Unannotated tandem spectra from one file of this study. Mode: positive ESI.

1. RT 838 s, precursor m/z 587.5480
mass = [587.5479, 585.5693, 529.4614, 131.1652, 130.1590]
I = [100, 3, 3, 8, 37]

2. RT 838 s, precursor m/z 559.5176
mass = [559.5258, 559.5183, 559.5146, 525.4184, 251.2142, 135.0797, 102.1285, 102.0918, 101.0724, 100.1135]
I = [75, 100, 47, 7, 5, 6, 12, 1, 7, 9]

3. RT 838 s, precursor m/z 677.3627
mass = [677.3665, 677.3624, 677.3582, 675.4184, 675.3322, 675.2541, 610.3531, 610.3376, 610.3337, 609.3502, 609.3463, 609.3424, 609.3386, 609.3347, 603.3305, 556.3568, 170.0941, 155.0705, 126.0649]
I = [47, 100, 21, 4, 6, 5, 11, 8, 5, 8, 27, 26, 22, 13, 3, 9, 9, 16, 10]

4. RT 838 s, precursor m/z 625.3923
mass = [625.4013, 625.3934, 623.4269, 623.3835, 623.3362, 623.3243, 621.4990, 610.3453, 557.3711, 535.3245, 524.4300, 489.2607, 475.2377, 456.1789, 263.1650, 202.0988, 126.0685, 105.0719]
I = [39, 100, 11, 6, 5, 5, 2, 2, 4, 5, 4, 8, 2, 7, 8, 6, 6, 8]

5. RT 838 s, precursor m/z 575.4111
mass = [575.4189, 575.4075, 573.4343, 559.3912, 559.3801, 529.2468, 485.1239, 277.2271, 259.2065, 223.1748, 200.2430, 177.1105, 173.0811, 136.0770, 133.0888, 121.0658, 117.0928, 107.9685]
I = [100, 45, 18, 30, 76, 18, 7, 14, 17, 12, 12, 20, 30, 7, 18, 26, 18, 11]

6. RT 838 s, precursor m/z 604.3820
mass = [604.3868, 602.4109, 602.3954, 587.3602, 576.2759, 534.3669, 532.3087, 531.2956, 505.2052, 475.2343, 264.1709, 263.1701, 243.1252, 219.1374, 208.1050, 207.1009, 177.1315, 163.0741, 121.0675]
I = [100, 13, 19, 8, 10, 7, 7, 25, 7, 38, 18, 55, 7, 9, 10, 13, 70, 13, 47]

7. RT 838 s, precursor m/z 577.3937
mass = [577.3955, 560.3971, 559.3875, 451.1705, 319.9590, 186.1871, 180.1412, 121.0658]
I = [100, 6, 4, 7, 6, 7, 6, 6]

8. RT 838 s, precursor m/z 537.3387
mass = [537.3446, 537.3336, 499.3156, 471.2431, 469.1974, 171.0682, 95.0483]
I = [100, 40, 16, 10, 9, 11, 9]

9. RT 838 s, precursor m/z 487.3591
mass = [487.3645, 487.3610, 487.3575, 472.3380, 471.3391, 471.3323, 471.3289, 470.3653, 121.0640]
I = [38, 100, 96, 23, 6, 6, 10, 9, 17]

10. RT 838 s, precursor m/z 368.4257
mass = [368.4290, 368.4259, 215.2157]
I = [100, 79, 8]

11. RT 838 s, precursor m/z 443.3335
mass = [443.3369, 443.3336, 443.3303, 404.2796, 400.2639, 400.2512, 399.2591, 399.2560, 399.2528, 399.2497, 399.2465, 359.2177, 343.2235, 299.1703, 276.1073, 259.2447, 101.1026, 98.9861, 95.0360]
I = [100, 47, 85, 8, 27, 18, 25, 69, 55, 21, 24, 9, 11, 52, 21, 28, 31, 26, 25]

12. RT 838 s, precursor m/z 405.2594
mass = [405.2620, 362.9864, 359.1638, 262.0843, 96.0710]
I = [100, 5, 3, 3, 9]

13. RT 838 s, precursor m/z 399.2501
mass = [399.2497, 300.1715, 299.1675, 243.1005, 225.0934, 200.0820, 199.0751, 145.1206, 105.0719, 101.0994, 98.9861]
I = [27, 26, 100, 4, 23, 31, 73, 11, 36, 31, 30]

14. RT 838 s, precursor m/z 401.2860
mass = [401.2920, 401.2889, 347.2373, 200.0798, 143.0171, 107.0853]
I = [34, 100, 7, 5, 8, 5]

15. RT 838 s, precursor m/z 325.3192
mass = [325.3236, 325.3208, 325.3179, 283.3197, 282.3178, 282.3151, 270.2698, 152.1542, 95.0868]
I = [100, 37, 20, 21, 7, 4, 17, 20, 21]

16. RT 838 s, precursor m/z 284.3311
mass = [284.3340, 284.3020, 284.2967]
I = [100, 7, 19]

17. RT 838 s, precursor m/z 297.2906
mass = [297.2927, 297.2900, 254.2917, 225.2618, 214.2570, 186.2259, 102.8901, 102.1301]
I = [42, 100, 21, 48, 21, 51, 8, 53]

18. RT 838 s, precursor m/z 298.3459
mass = [298.3481, 298.3427, 254.2817, 186.2238, 186.2216, 111.1192]
I = [100, 21, 5, 14, 5, 6]

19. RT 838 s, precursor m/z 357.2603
mass = [357.2646, 357.2617, 357.2587, 325.0187, 231.0645]
I = [100, 30, 33, 4, 6]

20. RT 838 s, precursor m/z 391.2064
mass = [391.2104, 389.2531, 335.1880, 335.1822, 330.0637, 325.1640, 279.0587, 255.0634, 255.0559, 243.0266, 191.0703, 172.1157, 163.0237, 103.0135]
I = [100, 28, 7, 15, 10, 16, 18, 10, 10, 11, 18, 3, 30, 13]

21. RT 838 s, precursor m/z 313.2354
mass = [313.2389, 313.2361, 313.2333, 257.0003]
I = [94, 100, 22, 6]

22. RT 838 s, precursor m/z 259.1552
mass = [259.1556, 238.0782, 219.0275, 199.0016, 147.9998, 110.0142]
I = [100, 14, 12, 12, 11, 2]

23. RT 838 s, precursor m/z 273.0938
mass = [231.9060, 172.0058]
I = [100, 49]

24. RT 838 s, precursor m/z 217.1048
mass = [217.1093, 217.1069, 217.1046, 216.0953, 216.0511]
I = [39, 100, 18, 6, 5]

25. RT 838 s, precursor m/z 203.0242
mass = [190.0102, 190.0080, 190.0058, 182.0104, 181.0119, 180.0119, 162.0023, 161.9681, 133.9616, 103.9556, 98.0623, 98.0607, 98.0591]
I = [24, 22, 100, 5, 12, 10, 8, 12, 17, 14, 71, 33, 17]

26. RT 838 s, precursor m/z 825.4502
mass = [825.4590, 825.4545, 825.4500, 825.4454, 823.5215, 823.5170, 823.4444, 758.4601, 430.3734, 199.1309, 156.0797]
I = [100, 77, 45, 55, 18, 4, 23, 18, 11, 30, 25]

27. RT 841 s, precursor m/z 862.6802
mass = [862.6816, 860.6451, 585.3437, 249.8884, 226.9561, 202.2471, 201.2460, 201.2438, 201.2415, 201.2393, 201.0734, 200.2452, 200.2430, 200.2407, 200.2385, 200.2363, 200.1826, 199.0997, 158.9654, 132.9885, 101.0978]
I = [5, 3, 2, 2, 2, 3, 10, 10, 16, 3, 2, 17, 36, 100, 69, 14, 2, 3, 2, 3, 3]

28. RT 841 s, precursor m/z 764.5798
mass = [764.5870, 762.5740, 762.5609, 104.1103, 103.1339, 103.0970, 102.1285, 102.0934, 102.0758, 101.0724, 100.1151, 100.1119]
I = [3, 2, 4, 5, 6, 2, 100, 13, 4, 41, 8, 11]

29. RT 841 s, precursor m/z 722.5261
mass = [722.5344, 722.5259, 705.4964, 685.4433, 670.1349, 665.4592, 664.4526, 663.4835, 663.4631, 663.4550, 662.6941, 607.1054, 325.3208]
I = [98, 100, 15, 3, 14, 11, 29, 19, 39, 26, 8, 8, 15]

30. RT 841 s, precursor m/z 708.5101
mass = [708.5092, 708.5007, 664.4608, 663.4509, 608.4027]
I = [82, 52, 37, 100, 21]

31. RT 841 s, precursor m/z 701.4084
mass = [701.4141, 701.4058, 699.5780, 666.5439, 644.6066, 634.5158, 633.5091, 631.0892, 575.4947, 527.4235, 428.3040, 427.3169, 400.2765, 311.3176, 311.1671, 95.0853]
I = [100, 70, 7, 5, 3, 10, 28, 3, 7, 6, 11, 7, 13, 5, 8, 18]

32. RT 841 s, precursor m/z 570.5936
mass = [570.6298, 570.6072, 570.6034, 570.5921, 570.3920]
I = [12, 27, 100, 24, 3]

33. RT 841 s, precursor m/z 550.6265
mass = [550.6314, 113.1407]
I = [100, 6]

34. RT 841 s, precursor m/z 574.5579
mass = [574.5663, 574.5625, 239.0326]
I = [43, 100, 30]

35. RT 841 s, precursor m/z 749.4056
mass = [749.4088, 741.4486, 703.2820, 623.1429, 611.3452, 469.1802, 302.7066, 244.1488]
I = [100, 10, 10, 7, 7, 11, 8, 21]

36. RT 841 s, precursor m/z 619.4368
mass = [619.4442, 619.4403, 619.4363, 617.4832, 617.4597, 604.4178, 600.4500, 516.3694, 453.1867, 399.2086, 357.2019, 218.1117, 177.1315, 177.1168, 177.1126, 133.0888, 133.0870, 132.0753, 123.0824, 121.0658, 121.0640]
I = [45, 100, 37, 4, 18, 18, 21, 21, 3, 13, 8, 19, 24, 20, 17, 21, 78, 33, 34, 30, 19]

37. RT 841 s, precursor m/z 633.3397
mass = [633.3460, 633.3420, 633.3381, 633.3341, 631.4147, 447.1215, 407.1857, 384.2187, 343.0450, 319.1200, 311.9341, 199.1376, 184.1121, 171.0682, 163.0782, 156.0797, 155.0666, 147.1053, 143.0662, 140.0823, 111.0426, 98.0357]
I = [47, 100, 87, 47, 9, 5, 5, 6, 7, 6, 9, 8, 10, 6, 6, 7, 1, 5, 9, 10, 14, 12]

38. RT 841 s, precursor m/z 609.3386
mass = [609.3737, 609.3463, 609.3424, 609.3386, 608.1260]
I = [1, 35, 100, 16, 1]

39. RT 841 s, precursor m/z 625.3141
mass = [625.3184, 625.3144, 625.3104, 623.4230, 623.3677, 623.3401, 429.0958, 334.1819]
I = [100, 42, 27, 1, 3, 3, 2, 2]

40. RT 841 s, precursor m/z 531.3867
mass = [531.3867, 516.3623, 515.3968, 515.3573, 512.3912, 473.3139, 377.2532, 329.2087, 221.1397, 209.1230, 130.1626, 121.0675, 121.0623]
I = [100, 15, 8, 11, 7, 7, 8, 4, 9, 15, 12, 24, 9]

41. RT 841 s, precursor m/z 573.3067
mass = [573.3094, 483.2566, 146.9807, 142.9415]
I = [100, 13, 12, 8]

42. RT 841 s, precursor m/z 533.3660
mass = [533.3738, 533.3702, 533.3665, 533.3629, 466.0535, 465.1874, 410.1375, 313.1718, 262.9856]
I = [32, 49, 57, 100, 6, 7, 3, 4, 4]

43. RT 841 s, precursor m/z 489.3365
mass = [487.4168, 487.3610, 471.3391, 413.2862, 347.1813, 234.1301, 143.0133, 133.0870, 99.0821]
I = [54, 71, 97, 77, 11, 57, 100, 66, 68]

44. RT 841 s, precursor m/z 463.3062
mass = [463.3113, 463.3079, 463.3045, 463.3011, 423.2564, 381.1860, 199.0974, 145.1035]
I = [29, 100, 52, 37, 9, 4, 7, 7]

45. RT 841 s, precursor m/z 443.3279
mass = [427.3071, 400.2575, 399.2654, 399.2528, 381.2014, 377.2809, 355.2305, 343.1972, 339.1924, 316.1937, 315.1857, 299.2578, 299.1675, 299.1593, 199.0729, 173.0561, 133.1034, 102.1317, 98.9846]
I = [33, 11, 33, 100, 21, 24, 33, 23, 24, 27, 32, 4, 39, 48, 20, 24, 28, 22, 24]

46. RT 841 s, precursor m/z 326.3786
mass = [326.3820, 326.3791, 326.3763]
I = [100, 56, 30]

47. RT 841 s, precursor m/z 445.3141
mass = [445.3189, 445.3156, 445.3123, 422.0511, 403.0287, 403.0255, 377.2072, 376.2165, 361.6599, 311.0835, 295.0952, 162.9975]
I = [64, 100, 41, 4, 2, 5, 6, 4, 1, 7, 2, 4]

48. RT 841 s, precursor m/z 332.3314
mass = [332.3356, 240.2778, 240.2704, 212.2379, 119.0865, 103.0536]
I = [100, 4, 4, 2, 7, 7]

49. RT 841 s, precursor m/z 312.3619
mass = [312.3697, 312.3669, 312.3641, 312.3613, 312.3278, 310.9190]
I = [31, 24, 100, 16, 7, 2]

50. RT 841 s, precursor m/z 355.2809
mass = [355.2841, 355.2811, 314.1429]
I = [61, 100, 14]

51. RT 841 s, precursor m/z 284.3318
mass = [284.3367, 284.3340, 284.3313, 284.3287, 284.3020, 284.2967, 284.2008, 283.8492]
I = [100, 73, 63, 38, 1, 5, 5, 3]

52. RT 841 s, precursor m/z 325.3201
mass = [325.3208, 284.2994]
I = [100, 86]

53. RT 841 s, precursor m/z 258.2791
mass = [258.2863, 258.2838, 258.2812, 258.2787, 258.2762, 257.2664]
I = [32, 61, 100, 94, 28, 16]

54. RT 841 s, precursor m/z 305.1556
mass = [305.1585, 305.1558, 215.0952, 155.0233, 150.9985]
I = [100, 26, 6, 4, 6]

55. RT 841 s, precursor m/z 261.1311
mass = [261.1386, 261.1335, 261.1309, 261.1284, 261.0773, 260.1589]
I = [18, 100, 33, 34, 3, 7]

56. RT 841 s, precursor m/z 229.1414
mass = [229.1444, 229.1420, 172.1136]
I = [100, 63, 6]

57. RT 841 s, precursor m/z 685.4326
mass = [685.4391, 685.4350, 674.4331, 539.4236, 130.1608, 95.0868]
I = [100, 55, 1, 1, 1, 1]

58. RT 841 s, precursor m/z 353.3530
mass = [353.3566, 353.3536, 158.1337, 99.0459]
I = [75, 100, 32, 38]

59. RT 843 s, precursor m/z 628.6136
mass = [628.6183, 626.6112, 626.5914, 525.4836, 523.4823, 356.2916, 314.2718]
I = [100, 5, 14, 5, 2, 5, 5]

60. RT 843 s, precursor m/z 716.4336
mass = [716.4433, 716.4391, 716.4348, 716.4306, 699.4150, 655.3474, 411.1237, 375.2149, 177.1147, 151.1053, 147.0842, 133.0870, 131.0873, 121.0693, 121.0640, 117.0928, 106.0721, 105.0930, 105.0816, 105.0735, 105.0719, 105.0703]
I = [24, 23, 25, 39, 12, 10, 9, 10, 12, 9, 9, 13, 14, 13, 20, 12, 12, 12, 15, 30, 100, 28]

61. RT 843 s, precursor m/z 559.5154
mass = [559.5146, 283.2745, 100.1119]
I = [100, 15, 19]

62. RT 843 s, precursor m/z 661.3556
mass = [661.3645, 661.3604, 661.3564, 661.3523, 661.3483, 659.3463, 659.3138, 659.3016, 593.3885, 507.1891, 482.1630, 473.0595, 427.1993, 375.0863, 313.1606, 255.0584, 105.9436]
I = [47, 49, 100, 22, 49, 25, 8, 10, 14, 17, 18, 11, 9, 21, 30, 15, 22]

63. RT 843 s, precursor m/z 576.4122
mass = [576.4125, 560.3859, 559.3950, 515.3573, 507.1393, 425.1311, 373.2584, 365.2721, 321.2435, 177.1694, 177.1168, 166.0948, 165.0984, 147.0823, 145.1244, 135.0044, 133.0870, 121.0658, 119.9763]
I = [100, 25, 32, 9, 11, 7, 12, 14, 14, 3, 18, 20, 15, 19, 15, 20, 20, 29, 16]

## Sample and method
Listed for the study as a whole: Penicillium atramentosum, Vibrio cholerae O1 biovar El Tor
Mass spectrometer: timsTOF fleX
Study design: Raw timsTOF fleX data were converted to open formats (mzML, imzML) with the TIMSCONVERT workflow to preserve ion mobility data. Samples include extracts from Penicillium atramentosum and Vibrio cholerae, alongside a methanol solvent control.
Preparation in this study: LC-TIMS-MS/MS and MALDI-TIMS-qTOF imaging on a timsTOF fleX; samples at 1 mg/mL in methanol.
Method: timsTOF fleX
Title: TIMSCONVERT Raw Data LC-TIMS-MS/MS MALDI-TIMS-qTOF-DD MAALDI-TIMS-qTOF-IMS
